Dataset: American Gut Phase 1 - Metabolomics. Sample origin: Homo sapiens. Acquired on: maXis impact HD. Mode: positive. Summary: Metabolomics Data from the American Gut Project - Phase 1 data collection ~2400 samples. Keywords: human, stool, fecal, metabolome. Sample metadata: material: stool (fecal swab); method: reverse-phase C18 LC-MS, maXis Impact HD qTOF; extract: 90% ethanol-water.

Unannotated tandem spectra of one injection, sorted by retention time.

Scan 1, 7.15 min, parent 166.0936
strong (>30%): 124.085
medium (5-30%): 126.068 148.082 149.066

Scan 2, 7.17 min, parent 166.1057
strong (>30%): 124.086
medium (5-30%): 112.944 125.088 142.971 148.084 150.067

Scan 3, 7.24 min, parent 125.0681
strong (>30%): 83.061 84.043 107.024 116.972

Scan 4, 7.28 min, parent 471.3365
strong (>30%): 88.040 109.104 110.073 117.092 169.078 179.069 217.123 233.165 233.227 234.109 267.121 269.298 282.756 283.263 295.240 310.740 332.176 353.262 426.059 428.381 469.303 469.352

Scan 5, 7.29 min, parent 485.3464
strong (>30%): 485.343
medium (5-30%): 133.086 236.173 256.109 339.203 469.348 482.310 482.396 483.338
weak (<5%): 89.061 135.079 155.108 164.093 186.138 215.183 227.207 308.283 313.290 357.223 368.297 391.156 405.201

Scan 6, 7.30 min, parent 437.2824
strong (>30%): 95.080 98.985 175.149 196.126 230.061 247.255 269.253 377.264 379.267 393.888 435.317
medium (5-30%): 138.135 163.118 183.173 261.260 319.292 374.297 398.341 435.367

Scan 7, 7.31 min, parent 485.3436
strong (>30%): 485.346
medium (5-30%): 482.402
weak (<5%): 80.056 108.088 146.094 163.152 164.055 168.079 168.099 208.097 227.166 233.177 278.215 311.257 311.290 417.987 465.269 466.250 479.687 481.260 482.311 483.300

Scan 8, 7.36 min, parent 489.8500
strong (>30%): 283.264
medium (5-30%): 89.059 133.087 239.238 255.231 284.266 488.300
weak (<5%): 85.101 87.044 147.066 166.092 171.137 177.111 188.105 199.172 221.131 285.270 333.183 377.215 421.240 487.325 487.831

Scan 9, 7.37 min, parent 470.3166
strong (>30%): 283.263
medium (5-30%): 89.060 188.104 239.235 284.267 470.313
weak (<5%): 83.086 85.101 95.086 97.100 99.114 109.102 117.090 133.085 166.094 210.119 229.148 240.247 285.276 397.259 467.304 468.391

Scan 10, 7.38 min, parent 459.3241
strong (>30%): 283.264
medium (5-30%): 89.060 133.086 177.113 284.267
weak (<5%): 83.086 85.102 95.086 109.101 131.071 134.095 146.092 155.100 171.139 175.095 219.124 221.140 239.242 240.239 243.155 265.166 285.272

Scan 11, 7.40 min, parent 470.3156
strong (>30%): 283.263
medium (5-30%): 89.060 133.088 144.079 239.237 284.268 470.321
weak (<5%): 85.100 109.101 110.107 111.120 166.093 171.138 177.112 188.070 188.103 191.180 261.896 283.223 298.173 329.192 351.215

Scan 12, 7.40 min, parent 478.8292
strong (>30%): 255.233 283.263
medium (5-30%): 81.032 83.087 166.096 221.136 256.237 284.270
weak (<5%): 81.070 95.086 98.985 133.083 168.110 188.107 227.114 239.240 281.120 285.272 289.163 307.217 351.751 415.338

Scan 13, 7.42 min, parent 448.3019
strong (>30%): 283.264
medium (5-30%): 83.085 97.100 98.983 109.103 165.165 183.176 210.119 239.234 255.236 284.266 329.189
weak (<5%): 99.120 125.134 143.107 230.106 251.155 281.106 283.219 307.220 328.784 421.262

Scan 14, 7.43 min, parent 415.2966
strong (>30%): 89.060 283.263
medium (5-30%): 81.072 133.087 177.113 199.129 235.240 236.104 239.235 265.166 284.267 412.760
weak (<5%): 87.043 95.082 97.101 99.114 148.061 158.845 221.138 355.290 365.142 413.233

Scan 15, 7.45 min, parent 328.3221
strong (>30%): 328.325
medium (5-30%): 77.005 85.101 97.103 99.117 129.077 139.146 209.236 212.093 244.127 282.318 310.310 313.328 326.310
weak (<5%): 95.085 114.137 142.122 326.377

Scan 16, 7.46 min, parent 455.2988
strong (>30%): 455.300
medium (5-30%): 89.059 134.093 152.056 189.126 223.169 283.255 395.716
weak (<5%): 99.116 107.089 133.086 143.107 168.097 239.230 240.244 372.324 395.158 412.129 423.140 453.259 453.343

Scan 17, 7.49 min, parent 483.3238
strong (>30%): 309.279 336.326
medium (5-30%): 80.056 83.049 89.057 121.101 128.062 166.088 175.128 177.114 194.111 241.098 245.226 283.211 291.213 351.203 369.341 423.359 439.367 463.377 481.323 481.806

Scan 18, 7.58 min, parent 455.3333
strong (>30%): 455.336
weak (<5%): 95.082 97.104 133.086 140.106 155.010 163.151 178.949 188.110 193.128 202.145 203.020 225.190 230.140 253.153 310.311 338.310 377.208 381.332 435.165 439.353 450.449

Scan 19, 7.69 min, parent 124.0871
strong (>30%): 124.088
weak (<5%): 83.062

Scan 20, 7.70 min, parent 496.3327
strong (>30%): 496.332
medium (5-30%): 89.058 95.087 124.083 133.087 155.104 167.139 168.107 171.136 183.120 189.143 237.056 237.219 252.999 265.162 273.178 282.242 294.233 348.175 373.173 485.350 494.567

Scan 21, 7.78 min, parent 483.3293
strong (>30%): 481.350 483.329
medium (5-30%): 89.059 207.149 269.310 464.286 480.388 481.560
weak (<5%): 86.062 123.115 168.102 173.023 185.173 196.087 242.984 247.207 267.140 334.325 380.230 450.252 464.382 467.330

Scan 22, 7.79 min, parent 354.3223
strong (>30%): 331.307 354.327
medium (5-30%): 75.026 83.011 95.083 97.045 99.045 99.060 101.042 107.071 117.073 127.095 149.131 177.064 235.241 236.874 293.232 313.290 314.296 331.805 332.298 335.267

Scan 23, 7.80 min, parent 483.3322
strong (>30%): 481.351 483.328
medium (5-30%): 84.905 117.091 185.111 215.179 371.225 379.242 438.405 464.267 476.346 481.269
weak (<5%): 84.079 109.103 139.124 144.101 205.192 208.134 271.159 314.269 423.205 455.327

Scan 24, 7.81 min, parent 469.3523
strong (>30%): 469.346
medium (5-30%): 81.070 82.072 95.086 124.120 159.089 179.114 188.071 201.155 205.093 217.198 288.110 289.139 289.216 289.292 290.285 316.161 325.284 350.288 351.063 467.267 467.294

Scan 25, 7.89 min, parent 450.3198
strong (>30%): 171.137 227.202
medium (5-30%): 98.984 127.112 133.088 159.117 172.138 183.050 183.178 184.177 207.174 219.096 228.206 275.201 281.147 287.233 296.276 297.276 299.292 311.271 336.373 447.287

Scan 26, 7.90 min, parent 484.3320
strong (>30%): 311.293
medium (5-30%): 89.060 267.269 311.249 312.300 313.308 482.400
weak (<5%): 95.086 107.085 109.103 123.115 133.085 134.085 166.095 175.096 177.114 219.774 313.277 343.234 351.207 377.222 481.257

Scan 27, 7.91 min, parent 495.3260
strong (>30%): 311.294 495.323
medium (5-30%): 89.060 133.086 177.114 312.298
weak (<5%): 81.070 87.044 90.062 95.087 97.101 102.068 124.084 131.069 134.090 155.100 199.125 221.141 265.160 267.273 268.273 313.297

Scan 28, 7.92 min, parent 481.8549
strong (>30%): 311.296
medium (5-30%): 89.060 210.117 267.270 312.298
weak (<5%): 81.072 85.100 95.086 97.100 109.099 115.109 123.117 133.085 166.091 188.103 220.135 228.163 232.130 254.135 333.183 421.235 480.291

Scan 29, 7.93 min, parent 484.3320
strong (>30%): 311.295
medium (5-30%): 89.059 133.086 267.269 312.298
weak (<5%): 83.087 85.101 95.085 97.102 109.104 115.114 144.078 166.092 188.101 210.117 232.131 249.260 313.310 343.245 351.702 421.241 482.395

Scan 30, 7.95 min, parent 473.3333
strong (>30%): 311.295
medium (5-30%): 89.060 98.983 133.085 177.112 312.297
weak (<5%): 83.087 85.100 87.043 90.062 117.088 124.080 155.101 157.072 174.916 193.193 267.270 283.265 344.196 361.169 371.236 471.326

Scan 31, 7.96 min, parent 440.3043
strong (>30%): 133.093 267.268 311.291 312.304
medium (5-30%): 97.105 98.984 99.117 143.110 179.167 228.041 263.262 283.169 297.058 313.289 323.297 325.290 329.093 335.091 367.222 414.372 416.267 437.236

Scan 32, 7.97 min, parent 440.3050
strong (>30%): 177.109 311.294
medium (5-30%): 85.101 137.128 165.158 179.141 181.187 201.168 221.132 267.275 271.248 297.292 312.297 321.311 326.014 420.365 422.386 429.133 438.380

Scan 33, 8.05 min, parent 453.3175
strong (>30%): 453.321
medium (5-30%): 100.987 140.085 294.309 311.291
weak (<5%): 86.097 184.139 188.888 205.186 229.042 288.062 416.180 434.157 448.982 450.210 451.170 451.409

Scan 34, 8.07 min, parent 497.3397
strong (>30%): 311.296 497.345
medium (5-30%): 81.072 123.118 155.006 173.021 419.323
weak (<5%): 98.986 114.054 116.989 171.138 173.135 177.117 188.069 191.094 284.267 319.860 328.943 332.006 350.306 412.294 494.559

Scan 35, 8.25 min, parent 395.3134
strong (>30%): 393.209 395.318
medium (5-30%): 85.102 86.095 123.046 129.071 149.136 165.069 195.118 228.025 335.225 351.292 354.287 367.177 375.335 393.296
weak (<5%): 368.371

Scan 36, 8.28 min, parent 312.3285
strong (>30%): 312.327
medium (5-30%): 101.042 111.117 151.134 157.092 159.111 213.188 269.268 270.270 294.316
weak (<5%): 175.145

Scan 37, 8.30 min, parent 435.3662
strong (>30%): 98.984
medium (5-30%): 116.996 127.969 196.958 230.003 267.172 413.945 435.362
weak (<5%): 195.117 197.008 198.991 199.170 229.008 255.202 281.106 293.307 295.136 323.273 374.383 401.223 433.229 433.281

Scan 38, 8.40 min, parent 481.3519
strong (>30%): 481.353
medium (5-30%): 101.060 144.103 148.047 150.084 166.117 183.048 195.125 378.108 394.836 479.524
weak (<5%): 83.087 196.127 199.169 233.149 282.274 309.264 436.349 437.242 461.966 463.371 479.349

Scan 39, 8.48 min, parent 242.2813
strong (>30%): 242.285
medium (5-30%): 85.099 118.943 121.060 143.063 213.028

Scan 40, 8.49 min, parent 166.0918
strong (>30%): 124.087
medium (5-30%): 84.046 107.060 124.063 124.113 125.069 125.087 126.065 139.113 148.079 150.067

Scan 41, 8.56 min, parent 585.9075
strong (>30%): 227.200
medium (5-30%): 133.085 172.120 228.202 256.238 558.017 585.905
weak (<5%): 81.033 83.080 87.043 115.110 117.051 130.088 175.134 183.183 199.172 202.145 233.176 255.238 455.991 465.396 584.386

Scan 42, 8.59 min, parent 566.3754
strong (>30%): 227.201 566.370
medium (5-30%): 133.085 177.106 228.201 283.261 309.283 310.314
weak (<5%): 87.048 117.055 117.092 118.099 171.134 175.095 190.904 200.171 301.194 307.263 311.306 509.853 541.893 563.373

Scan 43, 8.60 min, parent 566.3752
strong (>30%): 227.200 566.374
medium (5-30%): 228.203 310.315
weak (<5%): 97.103 102.068 117.091 133.084 161.115 183.173 227.076 229.214 247.188 255.229 277.091 279.187 280.260 282.278 309.325 470.333 563.887 564.409

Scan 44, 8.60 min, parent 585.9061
strong (>30%): 81.033 86.061 101.097 115.112 117.091 175.135 210.812 227.201 558.013
medium (5-30%): 113.059 171.142 173.155 185.124 199.165 200.130 256.234 283.264 309.284 329.676 392.094 583.414 585.902

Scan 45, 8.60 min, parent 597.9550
strong (>30%): 81.031 115.111 117.092 173.153 185.137 214.154 595.416
medium (5-30%): 87.044 174.152 186.125 215.146 227.200 231.197 233.170 272.698 289.242 387.273 427.311 445.310 487.324 595.372 596.414

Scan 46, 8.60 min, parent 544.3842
strong (>30%): 227.201
medium (5-30%): 117.090 183.176 228.203 229.206 233.186 255.235 256.229 525.435 541.407 542.385
weak (<5%): 117.066 137.105 162.907 168.108 169.894 199.166 226.973 268.999 291.215 302.195 409.265

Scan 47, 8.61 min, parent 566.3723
strong (>30%): 566.373
medium (5-30%): 227.201
weak (<5%): 89.061 109.102 133.087 151.084 183.174 185.162 228.209 282.276 283.276 300.316 310.310 311.284 312.299 327.337 541.376 553.453 563.851 563.889 564.393 564.518

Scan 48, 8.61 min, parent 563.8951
strong (>30%): 227.200
medium (5-30%): 87.045 113.033 199.167 226.773 228.202 255.233 279.691 282.281 283.271 310.355 311.295 334.233 361.374 464.304 560.375 561.336 561.396 563.901
weak (<5%): 229.159 309.325 413.255

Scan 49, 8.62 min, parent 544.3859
strong (>30%): 227.200
medium (5-30%): 81.035 87.043 117.091 139.108 144.027 156.100 186.035 199.165 228.205 244.165 248.173 517.423 531.326 541.388 542.388
weak (<5%): 89.057 96.090 200.148 287.937 466.790 506.341

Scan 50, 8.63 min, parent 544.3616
strong (>30%): 227.201 544.361
medium (5-30%): 133.086 228.203 541.362
weak (<5%): 117.090 135.115 154.055 155.149 175.135 199.172 210.180 221.137 245.175 273.177 311.296 342.798 351.228 359.287 395.229 541.410 541.902

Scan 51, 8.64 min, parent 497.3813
strong (>30%): 497.380
medium (5-30%): 98.983 155.011 201.091 226.944 311.147
weak (<5%): 81.071 111.120 135.115 141.110 231.118 267.166 306.224 347.296 367.141 391.317 433.346 435.293 457.064 461.407 478.419 495.312

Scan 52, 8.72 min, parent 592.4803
strong (>30%): 171.138 199.167 227.202 255.231 310.311 592.485
medium (5-30%): 117.056 117.093 121.080 172.143 175.131 175.160 201.794 233.173 256.235 289.240 291.220 311.314 327.324 334.250 369.228 589.475

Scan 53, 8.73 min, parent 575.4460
strong (>30%): 171.138 199.169 255.233
medium (5-30%): 115.077 117.093 171.099 173.147 175.139 189.167 196.099 200.174 227.202 228.208 256.234 334.242 352.253 557.460 558.449 559.467 572.042 572.432 575.447

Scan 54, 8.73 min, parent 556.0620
strong (>30%): 117.090 553.407 554.402
medium (5-30%): 81.032 118.096 125.075 146.113 147.121 154.128 174.087 175.134 183.048 186.126 212.118 215.141 233.172 250.262 264.178 331.234 433.382 554.315 554.354

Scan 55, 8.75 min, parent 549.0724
strong (>30%): 117.091 157.116 175.132 227.205
medium (5-30%): 101.098 108.085 111.959 115.075 118.094 124.082 166.120 199.172 204.155 229.152 233.177 274.257 291.208 311.294 409.292 442.404 546.415 547.446

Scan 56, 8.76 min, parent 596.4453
strong (>30%): 86.061 117.095 137.103 144.103 227.200 233.170 310.314 311.294 593.601 594.607
medium (5-30%): 87.061 102.077 135.106 160.119 162.104 176.134 327.341 355.072 429.330 547.264 594.418 594.464

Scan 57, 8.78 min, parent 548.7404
strong (>30%): 117.092 175.134 233.173
medium (5-30%): 101.096 118.096 146.113 157.120 171.137 179.780 199.172 204.153 227.199 255.231 291.219 299.304 504.827 534.484 546.425 546.878
weak (<5%): 116.078 135.114 197.115

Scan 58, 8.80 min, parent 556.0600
strong (>30%): 175.133 553.407
medium (5-30%): 81.030 99.080 115.075 117.088 118.093 186.128 206.142 215.151 227.205 233.176 244.164 246.234 255.154 279.288 291.219 427.296 447.294 554.416
weak (<5%): 146.105 301.219

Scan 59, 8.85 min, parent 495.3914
strong (>30%): 98.984
medium (5-30%): 116.996 267.170 435.355 436.365 457.336 458.351
weak (<5%): 97.089 99.116 100.987 165.090 173.031 174.026 184.027 315.096 326.317 336.225 394.326 435.211 477.441 493.381 493.569

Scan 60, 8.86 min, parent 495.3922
strong (>30%): 98.985
medium (5-30%): 116.994 155.009 267.170 435.361 436.357 457.341 493.559
weak (<5%): 81.072 99.990 100.990 136.085 212.213 250.176 266.311 272.190 367.276 409.417 435.314 436.976 452.421 493.310

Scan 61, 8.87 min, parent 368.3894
strong (>30%): 368.392
medium (5-30%): 82.075 97.063 141.063 183.185 185.180 239.153 284.294 285.170 310.111 351.154

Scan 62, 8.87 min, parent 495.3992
strong (>30%): 98.984 267.172
medium (5-30%): 435.360 436.371 457.344
weak (<5%): 85.102 99.116 111.118 116.996 165.133 228.214 268.184 337.238 377.337 400.841 434.840 459.751 461.444 477.306 492.291 493.239 493.415

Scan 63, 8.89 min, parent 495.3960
strong (>30%): 98.984
medium (5-30%): 116.994 267.170 268.178 435.362 457.357
weak (<5%): 85.867 99.983 103.042 113.133 119.000 124.998 131.101 155.008 269.183 281.178 337.278 375.248 436.356 458.366 493.268 493.544
